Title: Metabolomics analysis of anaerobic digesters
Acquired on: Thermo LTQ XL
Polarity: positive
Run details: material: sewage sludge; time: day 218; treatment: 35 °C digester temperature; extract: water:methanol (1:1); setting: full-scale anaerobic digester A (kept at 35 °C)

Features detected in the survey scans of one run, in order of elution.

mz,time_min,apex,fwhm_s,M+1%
88.075,11.98,2.0e5,54,-
165.109,11.98,8.4e4,7,-
288.121,11.98,1.6e4,8,-
351.001,11.98,8.5e3,5,-
178.125,12.00,5.0e4,44,-
82.026,12.00,2.3e4,19,-
458.635,12.01,7.5e4,41,-
345.170,12.01,4.2e4,50,-
384.025,12.01,1.6e4,16,-
365.092,12.01,8.4e3,5,-
269.100,12.02,1.7e4,40,-
124.087,12.02,8.7e3,4,-
164.103,12.04,2.8e4,26,-
308.082,12.04,2.4e4,6,-
289.112,12.04,2.4e4,15,-
286.122,12.05,5.3e4,14,-
596.200,12.05,8.9e3,10,-
217.104,12.05,8.5e3,8,-
463.302,12.07,1.1e4,19,-
165.109,12.08,1.0e5,8,-
286.120,12.08,7.6e4,63,-
286.107,12.08,6.5e4,20,-
308.102,12.08,5.0e4,9,-
164.106,12.08,4.5e4,7,-
59.061,12.08,1.7e4,8,-
326.067,12.10,1.0e5,15,12
96.921,12.10,3.1e4,35,-
310.099,12.10,3.1e4,16,-
346.163,12.10,2.7e4,43,-
124.086,12.10,1.9e4,44,-
286.137,12.10,1.6e4,8,-
270.094,12.10,1.2e4,47,-
265.111,12.10,9.8e3,11,-
89.079,12.10,9.3e3,8,-
601.689,12.11,3.3e4,35,-
610.177,12.11,2.6e4,31,-
80.993,12.11,1.2e4,11,-
406.064,12.11,8.8e3,7,-
101.070,12.13,1.6e4,30,-
256.973,12.14,1.1e4,19,-
268.103,12.16,5.4e4,51,14
288.117,12.16,4.3e4,44,-
471.353,12.16,2.5e4,10,-
459.637,12.16,2.0e4,15,-
286.090,12.16,1.7e4,10,-
451.652,12.16,1.3e4,6,-
325.073,12.17,1.6e5,77,-
286.100,12.17,3.2e4,54,-
146.094,12.17,1.4e4,12,-
308.109,12.17,1.2e4,7,-
324.062,12.19,2.4e4,11,-
82.026,12.19,1.7e4,20,-
90.091,12.19,1.6e4,19,-
459.137,12.20,2.5e4,30,42
428.054,12.20,1.4e4,4,-
308.112,12.20,1.1e4,8,-
165.109,12.23,1.4e5,7,-
308.087,12.23,3.0e4,11,-
122.964,12.23,2.0e4,21,-
466.622,12.23,1.7e4,23,-
163.132,12.23,9.3e3,14,-
268.081,12.25,9.7e3,25,-
326.067,12.26,1.1e5,23,-
451.152,12.26,3.0e4,9,-
204.141,12.29,3.6e4,44,-
553.209,12.29,1.2e4,10,-
286.089,12.29,1.2e4,6,-
287.121,12.30,1.8e4,19,-
150.094,12.30,1.5e4,21,-
328.064,12.30,1.0e4,7,-
325.049,12.30,9.2e3,4,-
288.121,12.32,1.9e4,22,-
168.122,12.32,1.0e4,6,-
165.109,12.33,1.5e5,6,-
286.092,12.33,1.1e4,11,-
290.106,12.33,1.1e4,11,-
217.105,12.33,1.0e4,9,-
308.110,12.33,9.9e3,9,-
170.128,12.35,3.6e4,22,-
176.139,12.35,1.9e4,7,-
146.094,12.35,1.5e4,8,-
132.101,12.35,1.5e4,19,-
193.142,12.35,1.1e4,18,-
243.287,12.35,1.0e4,13,-
452.148,12.35,9.7e3,12,-
114.091,12.35,9.1e3,5,-
697.523,12.36,4.4e4,9,35
146.093,12.36,2.5e4,20,-
384.081,12.36,2.3e4,30,-
459.634,12.36,2.0e4,9,-
324.060,12.36,1.9e4,6,-
269.096,12.36,1.2e4,4,-
324.075,12.38,3.5e4,58,-
324.063,12.38,2.1e4,11,-
158.985,12.38,8.8e3,12,-
214.083,12.39,1.9e4,57,-
146.099,12.39,1.1e4,9,-
288.110,12.41,3.7e5,101,-
449.216,12.41,6.3e4,95,-
571.219,12.41,1.5e4,39,-
327.071,12.41,1.2e4,10,-
594.205,12.42,3.5e4,12,-
164.102,12.42,2.3e4,26,-
167.110,12.42,8.8e3,9,-
268.097,12.44,5.0e4,13,22
308.090,12.44,2.9e4,6,-
610.179,12.44,1.8e4,39,-
104.993,12.44,1.1e4,8,-
326.067,12.45,9.4e4,21,-
75.099,12.45,8.2e3,20,-
118.086,12.47,1.7e4,11,-
260.044,12.47,1.0e4,11,-
364.091,12.48,6.8e4,66,-
286.135,12.48,1.4e4,9,-
269.105,12.48,1.0e4,20,-
402.047,12.50,2.4e4,38,-
193.142,12.50,1.3e4,24,-
158.153,12.51,9.9e3,9,-
76.075,12.51,9.5e3,10,-
164.118,12.53,2.3e4,4,-
286.138,12.53,1.7e4,5,-
266.157,12.53,1.6e4,18,-
286.183,12.53,1.1e4,36,-
168.122,12.53,9.3e3,8,-
141.113,12.53,8.2e3,7,-
74.096,12.54,2.7e5,35,-
286.107,12.54,6.5e4,18,-
308.101,12.54,4.0e4,12,-
80.948,12.54,1.8e4,10,-
324.060,12.54,1.7e4,11,-
286.254,12.54,1.5e4,96,-
207.159,12.54,1.4e4,91,-
451.212,12.54,1.1e4,17,-
269.097,12.54,9.7e3,7,-
140.001,12.56,6.2e4,42,-
199.180,12.56,1.2e4,51,-
132.101,12.56,9.0e3,20,-
311.095,12.57,1.5e4,20,-
362.026,12.57,9.1e3,6,-
112.895,12.59,1.8e4,24,-
286.044,12.59,1.3e4,34,-
104.107,12.60,4.7e4,24,-
164.124,12.60,1.1e4,6,-
338.967,12.62,1.1e4,16,-
466.623,12.63,1.5e4,20,-
450.220,12.63,1.1e4,10,-
165.109,12.64,2.4e5,20,-
219.097,12.64,1.2e4,11,-
241.049,12.64,9.2e3,7,-
268.103,12.66,6.0e4,59,-
451.648,12.66,1.3e4,20,-
601.689,12.66,8.5e3,7,-
286.108,12.69,7.2e4,20,-
269.100,12.69,1.4e4,11,-
286.099,12.70,2.8e4,27,-
96.921,12.70,1.8e4,41,-
286.128,12.70,1.8e4,36,-
196.918,12.70,1.1e4,11,-
104.992,12.72,3.4e5,12,-
324.062,12.72,1.8e4,12,-
118.086,12.73,2.4e4,11,-
124.087,12.73,1.6e4,10,-
571.219,12.75,1.7e4,32,-
553.207,12.75,1.5e4,15,-
328.063,12.75,8.5e3,11,-
165.109,12.76,2.8e5,5,-
326.067,12.76,8.4e4,12,-
286.121,12.76,5.3e4,28,-
419.276,12.76,1.8e4,48,-
164.096,12.76,1.2e4,13,-
288.121,12.76,1.1e4,12,-
180.978,12.78,6.0e4,19,-
308.089,12.79,2.0e4,20,-
288.202,12.79,2.0e4,14,-
101.070,12.81,2.2e4,36,-
459.635,12.81,1.1e4,13,-
268.097,12.82,4.3e4,10,-
289.113,12.82,2.9e4,56,-
286.137,12.82,1.5e4,14,-
463.302,12.82,1.3e4,50,-
158.153,12.82,1.0e4,8,-
327.070,12.82,9.3e3,17,-
89.070,12.82,8.2e3,5,-
286.101,12.84,2.6e4,11,-
256.973,12.84,1.1e4,25,-
297.965,12.84,1.0e4,28,-
288.116,12.85,3.9e4,20,-
305.087,12.85,1.6e4,10,-
164.140,12.85,1.5e4,4,-
168.122,12.85,1.4e4,26,-
324.076,12.87,2.4e4,12,-
287.121,12.87,1.5e4,10,-
123.091,12.88,2.0e5,34,-
269.100,12.90,2.1e4,7,-
96.922,12.90,1.6e4,4,-
193.144,12.90,1.3e4,5,-
525.866,12.90,1.1e4,24,-
163.132,12.90,1.1e4,19,-
286.133,12.91,1.0e4,11,-
479.276,12.91,9.1e3,23,-
